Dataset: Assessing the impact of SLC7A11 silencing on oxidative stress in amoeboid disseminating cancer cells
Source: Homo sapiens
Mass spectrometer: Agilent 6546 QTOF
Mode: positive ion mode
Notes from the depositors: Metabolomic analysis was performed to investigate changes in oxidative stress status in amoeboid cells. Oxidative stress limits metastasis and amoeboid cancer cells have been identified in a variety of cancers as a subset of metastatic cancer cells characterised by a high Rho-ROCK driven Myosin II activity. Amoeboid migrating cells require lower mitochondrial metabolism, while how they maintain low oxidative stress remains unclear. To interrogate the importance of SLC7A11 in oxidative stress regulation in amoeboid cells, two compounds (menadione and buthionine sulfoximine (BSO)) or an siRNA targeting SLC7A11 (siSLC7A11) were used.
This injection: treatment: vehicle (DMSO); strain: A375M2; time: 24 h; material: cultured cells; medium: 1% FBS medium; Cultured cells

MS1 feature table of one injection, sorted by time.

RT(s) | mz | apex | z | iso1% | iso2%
742 | 1485.879 | 8.5e3 | - | - | -
742 | 1307.400 | 8.3e3 | - | - | -
742 | 1142.581 | 7.9e3 | - | - | -
742 | 1466.175 | 7.9e3 | - | - | -
742 | 1029.124 | 7.8e3 | - | - | -
742 | 1307.518 | 7.8e3 | - | - | -
742 | 1305.263 | 7.5e3 | - | - | -
743 | 929.391 | 3.1e4 | - | - | -
743 | 1460.179 | 3.1e4 | - | - | -
743 | 1138.251 | 3.0e4 | 3 | 103 | -
743 | 931.752 | 3.0e4 | - | - | -
743 | 1024.525 | 2.9e4 | 2 | 88 | -
743 | 1460.608 | 2.6e4 | - | - | -
743 | 1022.930 | 2.6e4 | - | - | -
743 | 1024.427 | 2.6e4 | 2 | 115 | -
743 | 1460.037 | 2.5e4 | 1 | 30 | -
743 | 852.193 | 2.4e4 | - | - | -
743 | 931.480 | 2.4e4 | - | - | -
743 | 931.844 | 2.3e4 | 1 | 40 | 63
743 | 1135.581 | 2.3e4 | 1 | 90 | -
743 | 1277.405 | 2.2e4 | - | - | -
743 | 1280.531 | 2.2e4 | - | - | -
743 | 852.274 | 2.2e4 | - | - | -
743 | 1459.890 | 2.1e4 | 1 | 59 | -
743 | 1299.778 | 2.1e4 | - | - | -
743 | 1022.128 | 2.1e4 | 1 | 55 | -
743 | 1460.751 | 2.0e4 | - | - | -
743 | 929.297 | 1.9e4 | - | - | -
743 | 854.110 | 1.9e4 | - | - | -
743 | 1023.031 | 1.9e4 | - | - | -
743 | 1026.630 | 1.8e4 | 2 | 74 | -
743 | 931.936 | 1.8e4 | 1 | 65 | -
743 | 1026.423 | 1.8e4 | 2 | 108 | -
743 | 933.115 | 1.8e4 | - | - | -
743 | 1138.803 | 1.8e4 | - | - | -
743 | 1280.406 | 1.7e4 | 2 | 113 | -
743 | 931.386 | 1.7e4 | - | - | -
743 | 1281.030 | 1.7e4 | - | - | -
743 | 1155.469 | 1.7e4 | - | - | -
743 | 852.108 | 1.7e4 | 3 | 107 | -
743 | 1040.027 | 1.6e4 | - | - | -
743 | 1039.923 | 1.6e4 | - | - | -
743 | 1282.527 | 1.6e4 | 2 | 101 | -
743 | 933.294 | 1.5e4 | - | - | -
743 | 1463.606 | 1.5e4 | - | - | -
743 | 854.026 | 1.5e4 | - | - | -
743 | 1140.674 | 1.5e4 | - | - | -
743 | 933.659 | 1.5e4 | - | - | -
743 | 1040.123 | 1.5e4 | - | - | -
743 | 933.025 | 1.4e4 | - | - | -
743 | 931.401 | 1.4e4 | - | - | -
743 | 1282.411 | 1.4e4 | 2 | 80 | -
743 | 1026.322 | 1.4e4 | 2 | 147 | -
743 | 1043.917 | 1.4e4 | - | - | -
743 | 933.569 | 1.4e4 | - | - | -
743 | 1302.524 | 1.4e4 | - | - | -
743 | 932.026 | 1.3e4 | - | - | -
743 | 1485.598 | 1.3e4 | - | - | -
743 | 1302.651 | 1.3e4 | - | - | -
743 | 1138.024 | 1.3e4 | 3 | 269 | -
743 | 1159.681 | 1.2e4 | - | - | -
743 | 930.123 | 1.2e4 | - | - | -
743 | 1157.910 | 1.2e4 | - | - | -
743 | 1485.320 | 1.2e4 | - | - | -
743 | 1304.519 | 1.1e4 | 2 | 94 | -
743 | 933.388 | 1.1e4 | - | - | -
743 | 1463.333 | 1.1e4 | - | - | -
743 | 931.299 | 1.1e4 | - | - | -
743 | 855.438 | 1.1e4 | - | - | -
743 | 1028.426 | 1.1e4 | 2 | 76 | -
743 | 1277.285 | 1.1e4 | - | - | -
743 | 1040.321 | 1.1e4 | - | - | -
743 | 1028.818 | 1.0e4 | - | - | -
743 | 1485.162 | 1.0e4 | - | - | -
743 | 1158.247 | 1.0e4 | - | - | -
743 | 930.207 | 1.0e4 | - | - | -
743 | 1139.913 | 1.0e4 | 3 | 136 | -
743 | 1024.325 | 1.0e4 | - | - | -
743 | 945.751 | 1.0e4 | - | - | -
743 | 1162.133 | 1.0e4 | - | - | -
743 | 935.292 | 1.0e4 | - | - | -
743 | 1463.440 | 1.0e4 | - | - | -
743 | 1300.275 | 1.0e4 | - | - | -
743 | 945.660 | 9.9e3 | - | - | -
743 | 1040.428 | 9.9e3 | - | - | -
743 | 1042.418 | 9.9e3 | - | - | -
743 | 1459.732 | 9.8e3 | - | - | -
743 | 1143.468 | 9.6e3 | - | - | -
743 | 1485.739 | 9.4e3 | - | - | -
743 | 1286.157 | 9.4e3 | - | - | -
743 | 1142.684 | 9.3e3 | - | - | -
743 | 1028.518 | 9.2e3 | - | - | -
743 | 1159.787 | 9.2e3 | 3 | 111 | -
743 | 1302.394 | 9.0e3 | - | - | -
743 | 1488.450 | 8.9e3 | - | - | -
743 | 1465.747 | 8.9e3 | - | - | -
743 | 1466.022 | 8.9e3 | - | - | -
743 | 1281.047 | 8.7e3 | - | - | -
743 | 1485.184 | 8.7e3 | - | - | -
743 | 1304.407 | 8.7e3 | 2 | 136 | -
743 | 949.290 | 8.4e3 | - | - | -
743 | 1466.042 | 8.4e3 | - | - | -
743 | 1300.295 | 8.2e3 | - | - | -
743 | 935.382 | 7.7e3 | - | - | -
743 | 1488.596 | 7.6e3 | - | - | -
743 | 1304.389 | 7.6e3 | 2 | 155 | -
743 | 855.607 | 7.5e3 | - | - | -
744 | 929.935 | 3.2e4 | - | - | -
744 | 1024.828 | 3.1e4 | - | - | -
744 | 1022.828 | 2.9e4 | - | - | -
744 | 1299.655 | 2.1e4 | 2 | 81 | -
744 | 1138.140 | 2.0e4 | 3 | 182 | -
744 | 1026.521 | 1.8e4 | 2 | 94 | -
744 | 1140.576 | 1.8e4 | 3 | 122 | -
744 | 1140.244 | 1.8e4 | 1 | 68 | -
744 | 933.479 | 1.7e4 | - | - | -
744 | 190.083 | 1.7e4 | - | - | -
744 | 1026.226 | 1.6e4 | 2 | 112 | -
744 | 1042.328 | 1.6e4 | - | - | -
744 | 1283.264 | 1.5e4 | - | - | -
744 | 1140.466 | 1.5e4 | 3 | 131 | -
744 | 1140.131 | 1.5e4 | 3 | 114 | -
744 | 852.029 | 1.4e4 | 3 | 142 | -
744 | 1463.465 | 1.4e4 | - | - | -
744 | 1022.027 | 1.4e4 | - | - | -
744 | 854.189 | 1.4e4 | - | - | -
744 | 1280.273 | 1.4e4 | 2 | 140 | -
744 | 1135.955 | 1.4e4 | - | - | -
744 | 1155.803 | 1.4e4 | - | - | -
744 | 1140.030 | 1.4e4 | 3 | 130 | -
744 | 1304.774 | 1.3e4 | - | - | -
744 | 1160.017 | 1.3e4 | - | - | -
744 | 1304.644 | 1.3e4 | - | - | -
744 | 852.527 | 1.2e4 | - | - | -
744 | 1040.136 | 1.2e4 | - | - | -
744 | 1158.127 | 1.2e4 | - | - | -
744 | 1143.359 | 1.2e4 | - | - | -
744 | 1283.034 | 1.1e4 | 2 | 87 | -
744 | 1485.303 | 1.1e4 | - | - | -
744 | 1135.474 | 1.1e4 | - | - | -
744 | 1485.461 | 1.1e4 | - | - | -
744 | 1459.754 | 1.0e4 | - | - | -
744 | 1302.772 | 1.0e4 | - | - | -
744 | 1025.229 | 9.9e3 | - | - | -
744 | 1485.337 | 9.8e3 | - | - | -
744 | 855.520 | 9.8e3 | - | - | -
744 | 1158.013 | 9.6e3 | - | - | -
744 | 1463.743 | 9.6e3 | - | - | -
744 | 1283.043 | 9.5e3 | 2 | 105 | -
744 | 1143.139 | 9.4e3 | - | - | -
744 | 1299.543 | 9.2e3 | 2 | 212 | -
744 | 1159.574 | 8.9e3 | 3 | 144 | -
744 | 947.563 | 8.8e3 | - | - | -
744 | 1281.158 | 8.7e3 | - | - | -
744 | 1043.715 | 8.7e3 | 2 | 124 | -
744 | 1162.358 | 8.6e3 | - | - | -
744 | 1465.888 | 8.3e3 | - | - | -
744 | 1028.718 | 8.2e3 | 2 | 124 | -
744 | 1164.682 | 7.3e3 | - | - | -
745 | 372.147 | 2.9e4 | - | - | -
745 | 1293.169 | 1.7e4 | 2 | 165 | -
745 | 1040.222 | 1.7e4 | - | - | -
745 | 1280.548 | 1.6e4 | - | - | -
745 | 1025.135 | 1.3e4 | - | - | -
745 | 1026.534 | 1.3e4 | 2 | 70 | -
745 | 1042.430 | 1.1e4 | - | - | -
745 | 1043.823 | 1.1e4 | 2 | 87 | -
745 | 1158.142 | 9.8e3 | - | - | -
745 | 1299.404 | 9.6e3 | 2 | 210 | -
745 | 1042.529 | 9.6e3 | - | - | -
745 | 1042.223 | 9.1e3 | - | - | -
745 | 1298.285 | 8.8e3 | - | - | -
745 | 1160.360 | 8.8e3 | - | - | -
745 | 1304.786 | 8.7e3 | - | - | -
745 | 1491.023 | 8.3e3 | - | - | -
745 | 1044.423 | 7.5e3 | - | - | -
745 | 1465.592 | 6.9e3 | - | - | -
746 | 1149.586 | 1.9e4 | 3 | 178 | -
746 | 940.847 | 1.8e4 | - | - | -
746 | 1280.290 | 1.4e4 | 2 | 137 | -
746 | 943.035 | 1.2e4 | - | - | -
746 | 1035.531 | 9.6e3 | - | - | -
746 | 1302.908 | 9.3e3 | - | - | -
746 | 862.785 | 9.2e3 | - | - | -
746 | 1039.823 | 9.1e3 | - | - | -
746 | 943.202 | 8.9e3 | - | - | -
746 | 1154.483 | 8.2e3 | - | - | -
746 | 1154.242 | 7.6e3 | 3 | 123 | -
747 | 425.378 | 3.1e4 | - | - | -
747 | 941.029 | 2.4e4 | - | - | -
747 | 243.275 | 2.4e4 | - | - | -
747 | 1037.326 | 2.1e4 | - | - | -
747 | 1037.133 | 2.0e4 | - | - | -
747 | 940.938 | 1.9e4 | - | - | -
747 | 1037.231 | 1.8e4 | - | - | -
747 | 941.046 | 1.7e4 | - | - | -
747 | 1478.042 | 1.6e4 | - | - | -
747 | 1478.179 | 1.6e4 | - | - | -
747 | 1478.329 | 1.5e4 | - | - | -
747 | 1152.363 | 1.4e4 | - | - | -
747 | 1152.259 | 1.3e4 | - | - | -
747 | 1294.031 | 1.3e4 | - | - | -
747 | 1150.368 | 1.3e4 | - | - | -
747 | 940.758 | 1.3e4 | - | - | -
747 | 1169.466 | 1.2e4 | - | - | -
747 | 1037.444 | 1.1e4 | - | - | -
747 | 1294.157 | 1.1e4 | - | - | -
747 | 1152.381 | 1.1e4 | - | - | -
747 | 1152.703 | 1.0e4 | - | - | -
747 | 1034.634 | 9.3e3 | - | - | -
747 | 862.697 | 9.1e3 | - | - | -
747 | 1169.251 | 8.9e3 | 3 | 114 | -
747 | 1296.532 | 8.8e3 | - | - | -
747 | 1169.360 | 8.7e3 | - | - | -
747 | 1315.786 | 8.7e3 | - | - | -
747 | 1159.920 | 8.6e3 | - | - | -
747 | 940.665 | 8.1e3 | - | - | -
747 | 1298.404 | 7.9e3 | 2 | 110 | -
747 | 1478.632 | 6.9e3 | - | - | -
748 | 1150.036 | 3.1e4 | - | - | -
748 | 1035.034 | 2.9e4 | - | - | -
748 | 1293.411 | 2.8e4 | - | - | -
748 | 1293.287 | 2.4e4 | 2 | 98 | -
748 | 1034.834 | 2.3e4 | 2 | 78 | -
748 | 1034.734 | 1.9e4 | 2 | 118 | -
748 | 1293.913 | 1.9e4 | - | - | -
748 | 1293.156 | 1.8e4 | 2 | 153 | -
748 | 1478.198 | 1.7e4 | - | - | -
748 | 941.122 | 1.7e4 | - | - | -
748 | 941.213 | 1.6e4 | - | - | -
748 | 942.937 | 1.5e4 | - | - | -
748 | 941.304 | 1.4e4 | - | - | -
748 | 1293.042 | 1.3e4 | 2 | 214 | -
748 | 1037.029 | 1.3e4 | 2 | 86 | -
748 | 1037.429 | 1.2e4 | - | - | -
748 | 1478.467 | 1.2e4 | - | - | -
748 | 1477.890 | 1.2e4 | - | - | -
748 | 1035.436 | 1.2e4 | - | - | -
748 | 1315.536 | 1.2e4 | - | - | -
748 | 943.120 | 1.1e4 | - | - | -
748 | 1315.411 | 1.1e4 | - | - | -
748 | 862.613 | 1.0e4 | - | - | -
748 | 1039.426 | 1.0e4 | - | - | -
748 | 943.299 | 8.8e3 | - | - | -
748 | 1154.028 | 8.2e3 | 1 | 100 | -
748 | 1039.028 | 8.0e3 | - | - | -
748 | 1154.360 | 7.9e3 | 3 | 129 | -
748 | 1038.837 | 7.3e3 | - | - | -
748 | 1318.283 | 7.2e3 | - | - | -
748 | 1036.830 | 6.8e3 | 2 | 138 | -
748 | 1052.830 | 6.7e3 | - | - | -
748 | 1173.803 | 6.7e3 | - | - | -
748 | 1298.024 | 6.1e3 | - | - | -
749 | 1034.932 | 2.7e4 | - | - | -
749 | 1035.135 | 2.7e4 | - | - | -
749 | 1150.256 | 2.1e4 | - | - | -
749 | 1149.601 | 1.7e4 | 3 | 201 | -
749 | 1293.689 | 1.6e4 | - | - | -
749 | 1477.905 | 1.3e4 | - | - | -
749 | 1149.481 | 1.3e4 | 3 | 259 | -
749 | 298.317 | 1.2e4 | - | - | -
749 | 1152.585 | 1.2e4 | - | - | -
749 | 1152.141 | 1.1e4 | 3 | 157 | -
749 | 1296.159 | 1.1e4 | - | - | -
749 | 1150.381 | 1.1e4 | - | - | -
749 | 1154.813 | 9.9e3 | - | - | -
749 | 1315.520 | 9.5e3 | - | - | -
749 | 1315.654 | 9.2e3 | - | - | -
749 | 1477.752 | 8.7e3 | 1 | 78 | -
749 | 1298.170 | 8.2e3 | - | - | -
749 | 1038.735 | 7.0e3 | - | - | -
749 | 1296.548 | 6.9e3 | - | - | -
749 | 1150.586 | 6.6e3 | - | - | -
750 | 1293.307 | 1.7e4 | - | - | -
750 | 1035.051 | 1.5e4 | - | - | -
750 | 1296.404 | 1.2e4 | - | - | -
750 | 1293.029 | 9.9e3 | - | - | -
750 | 1315.272 | 9.8e3 | - | - | -
750 | 1296.031 | 9.8e3 | - | - | -
750 | 1154.256 | 9.3e3 | - | - | -
750 | 1169.145 | 8.9e3 | - | - | -
750 | 1164.035 | 8.6e3 | - | - | -
750 | 1047.530 | 8.4e3 | - | - | -
750 | 1296.173 | 8.1e3 | - | - | -
750 | 1503.476 | 7.7e3 | - | - | -
750 | 1298.151 | 7.6e3 | 2 | 96 | -
750 | 1298.773 | 7.5e3 | - | - | -
750 | 1047.427 | 7.2e3 | - | - | -
750 | 1163.928 | 7.2e3 | - | - | -
750 | 1298.898 | 7.2e3 | - | - | -
750 | 1309.299 | 7.2e3 | - | - | -
751 | 1039.131 | 8.9e3 | 2 | 91 | -
751 | 1035.544 | 8.3e3 | - | - | -
751 | 1155.145 | 7.6e3 | - | - | -
751 | 1298.034 | 6.8e3 | 2 | 116 | -
751 | 1164.055 | 6.6e3 | - | - | -
751 | 1315.385 | 6.3e3 | - | - | -
752 | 1163.709 | 9.4e3 | - | - | -
752 | 1478.063 | 9.1e3 | - | - | -
752 | 1035.424 | 8.9e3 | - | - | -
752 | 1039.523 | 7.7e3 | - | - | -
752 | 1309.669 | 6.6e3 | - | - | -
753 | 1163.822 | 1.0e4 | - | - | -
753 | 1309.167 | 9.1e3 | - | - | -
753 | 1037.428 | 8.6e3 | - | - | -
753 | 1047.444 | 7.7e3 | - | - | -
753 | 1163.599 | 7.4e3 | - | - | -
753 | 1135.829 | 6.5e3 | - | - | -
754 | 657.222 | 9.7e3 | - | - | -
754 | 1047.545 | 8.1e3 | - | - | -
754 | 1309.283 | 8.1e3 | - | - | -
754 | 1308.923 | 6.8e3 | 2 | 106 | -
754 | 1154.715 | 5.9e3 | - | - | -
755 | 1047.629 | 9.3e3 | - | - | -
755 | 1149.942 | 8.5e3 | - | - | -
755 | 1163.582 | 6.4e3 | - | - | -
756 | 1035.143 | 1.0e4 | - | - | -
756 | 1047.733 | 6.1e3 | - | - | -
757 | 273.162 | 1.2e4 | - | - | -
757 | 1038.630 | 7.0e3 | - | - | -
757 | 1154.821 | 6.7e3 | - | - | -
758 | 1293.930 | 7.9e3 | - | - | -
759 | 1309.298 | 7.6e3 | - | - | -
759 | 1308.904 | 7.5e3 | - | - | -
760 | 1149.826 | 7.4e3 | - | - | -
760 | 1163.697 | 5.9e3 | - | - | -
762 | 443.182 | 3.1e4 | 1 | 21 | -
764 | 1277.761 | 6.9e3 | - | - | -
765 | 351.093 | 1.5e4 | - | - | -
767 | 328.158 | 1.6e4 | - | - | -
767 | 306.176 | 1.1e4 | - | - | -
768 | 1278.035 | 5.5e3 | - | - | -
772 | 1309.180 | 5.5e3 | - | - | -
773 | 1222.310 | 1.4e4 | - | - | -
773 | 1069.545 | 9.4e3 | - | - | -
773 | 1069.773 | 9.2e3 | - | - | -
773 | 1069.529 | 8.9e3 | - | - | -
773 | 1222.479 | 8.4e3 | - | - | -
773 | 1222.589 | 8.2e3 | - | - | -
773 | 1069.409 | 7.7e3 | - | - | -
773 | 1425.710 | 7.7e3 | - | - | -
773 | 1069.789 | 7.6e3 | - | - | -
773 | 1222.609 | 7.5e3 | - | - | -
773 | 1425.869 | 7.4e3 | - | - | -
774 | 1222.033 | 1.1e4 | - | - | -
774 | 1222.181 | 1.1e4 | - | - | -
774 | 1222.328 | 1.0e4 | - | - | -
774 | 1222.461 | 9.7e3 | - | - | -
774 | 1222.760 | 7.4e3 | - | - | -
774 | 1069.658 | 6.6e3 | - | - | -
774 | 1222.056 | 6.5e3 | - | - | -
774 | 1426.206 | 6.1e3 | - | - | -
774 | 1221.901 | 5.6e3 | - | - | -
775 | 1069.668 | 7.7e3 | - | - | -
775 | 1222.896 | 7.0e3 | - | - | -
776 | 1425.544 | 6.3e3 | - | - | -
777 | 1240.185 | 7.2e3 | - | - | -
778 | 1239.895 | 6.0e3 | - | - | -
778 | 1150.043 | 5.7e3 | - | - | -
779 | 1240.475 | 5.5e3 | - | - | -
781 | 483.178 | 7.6e3 | - | - | -
782 | 523.171 | 2.3e4 | 1 | 29 | -
783 | 327.172 | 7.2e3 | - | - | -
783 | 356.152 | 6.1e3 | - | - | -
784 | 147.078 | 1.1e4 | - | - | -
789 | 346.253 | 7.3e3 | - | - | -
789 | 198.950 | 5.1e3 | - | - | -
790 | 313.194 | 1.6e4 | - | - | -
791 | 158.958 | 1.5e4 | - | - | -
791 | 389.245 | 1.2e4 | - | - | -
793 | 471.299 | 1.3e4 | - | - | -
794 | 301.111 | 1.0e4 | - | - | -
794 | 116.939 | 1.0e4 | - | - | -
795 | 387.146 | 8.0e3 | - | - | -
795 | 390.876 | 6.3e3 | - | - | -
796 | 372.147 | 1.6e4 | - | - | -
796 | 398.127 | 7.9e3 | - | - | -
797 | 313.084 | 9.9e3 | - | - | -
798 | 524.240 | 1.3e4 | - | - | -
798 | 221.186 | 6.1e3 | - | - | -
799 | 246.239 | 5.9e3 | - | - | -
801 | 338.152 | 2.9e4 | - | - | -
801 | 408.113 | 1.2e4 | - | - | -
803 | 289.117 | 1.8e4 | - | - | -
803 | 290.114 | 9.8e3 | - | - | -
803 | 368.235 | 6.3e3 | - | - | -
805 | 298.866 | 9.3e3 | - | - | -
806 | 269.132 | 2.7e4 | - | - | -
806 | 409.132 | 5.8e3 | - | - | -
806 | 315.173 | 5.1e3 | - | - | -
807 | 306.177 | 1.5e4 | - | - | -
807 | 344.131 | 8.1e3 | - | - | -
808 | 190.083 | 1.6e4 | - | - | -
808 | 633.328 | 1.5e4 | - | - | -
808 | 214.925 | 5.7e3 | - | - | -
811 | 524.241 | 1.2e4 | - | - | -
811 | 389.089 | 8.7e3 | - | - | -
812 | 471.300 | 2.8e4 | 1 | 30 | -
812 | 176.067 | 7.7e3 | - | - | -
812 | 387.147 | 6.3e3 | - | - | -
